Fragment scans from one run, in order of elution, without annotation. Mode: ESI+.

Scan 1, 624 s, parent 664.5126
245.0981 14
359.2225 9
420.4434 10
533.5501 14
550.4839 33
551.4625 100
552.4336 10
596.3786 13
607.6645 8
608.5306 58
628.4594 10
645.6165 14
646.5443 89
647.4765 17

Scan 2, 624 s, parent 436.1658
237.0866 9
238.1206 5
239.0507 14
387.1355 100
417.4734 7
419.2380 25

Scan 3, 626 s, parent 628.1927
222.8542 5
355.0068 6
371.0692 19
445.1345 8
467.5164 7
468.5169 5
560.3511 5
583.3943 10
592.5043 13
593.2992 9
608.8357 5
609.4956 37
610.4373 100
611.3134 14

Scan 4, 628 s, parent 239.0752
89.0853 3
109.1161 4
123.1059 9
125.0521 7
151.0754 6
155.0408 4
161.1204 7
167.1196 11
169.0110 8
176.9402 7
183.0399 11
193.1697 7
202.9811 7
221.0876 100

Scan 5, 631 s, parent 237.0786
81.1129 6
89.0179 4
139.1724 17
152.0067 17
179.1087 6
191.1898 17
201.0397 8
209.1965 9
219.1281 100

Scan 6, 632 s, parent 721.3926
513.2725 7
569.3527 7
581.2866 21
585.2780 8
597.3386 14
619.3653 87
635.4316 10
637.4115 13
653.3478 100
663.5427 5
665.3784 23
685.5741 9
702.6902 17
703.5648 66

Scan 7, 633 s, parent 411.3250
109.1008 4
123.1165 3
135.1164 4
173.0957 20
175.1113 20
189.0907 3
191.1062 100
213.1269 7
215.1426 11
231.1376 4
267.1735 4
269.1894 4
323.2360 8
393.3144 69

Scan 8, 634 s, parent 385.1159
147.0654 4
149.0444 7
163.0601 100
181.0707 10
237.0787 4
281.0503 28
283.1684 5
297.0454 4
299.0609 9
311.1633 19
325.2151 10
329.1736 7
339.2307 31
367.2257 81

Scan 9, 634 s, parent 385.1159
162.9947 34
281.0310 2
311.1311 6
325.2549 4
329.1574 17
339.2933 5
367.1874 100
368.1916 2

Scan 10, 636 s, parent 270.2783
116.1375 4
144.1695 5
150.0873 5
158.1075 3
195.1714 4
210.0115 3
212.0793 3
214.1371 5
224.2666 5
228.2062 100
251.1232 5
252.1818 28
253.1652 18
265.0242 6

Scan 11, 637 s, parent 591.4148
145.0282 6
146.0315 3
177.0543 100
178.0576 54
179.0596 11
591.4149 40

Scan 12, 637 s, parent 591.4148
145.0153 16
145.9953 6
177.0226 100
178.0006 46
179.0129 5
251.0496 20
252.0478 14
396.3654 4
414.3886 2
516.4232 5
572.4691 3
573.4675 3

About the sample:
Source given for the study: soil microbial community
Mass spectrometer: LTQ Orbitrap Velos Pro
Preparation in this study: Soil extracted with MPLEx (chloroform/methanol/water); lipid layer analysed by reversed-phase LC-MS/MS (CSH C18, 34 min gradient) on an LTQ Orbitrap Velos Pro, positive mode, HCD and CID.
Treatment: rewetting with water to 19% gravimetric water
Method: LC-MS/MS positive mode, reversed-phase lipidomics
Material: arid grassland soil
Time: 10 min after wet-up
Project: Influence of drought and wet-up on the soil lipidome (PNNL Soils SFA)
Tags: soil lipidomics, drought, wet-up
MassIVE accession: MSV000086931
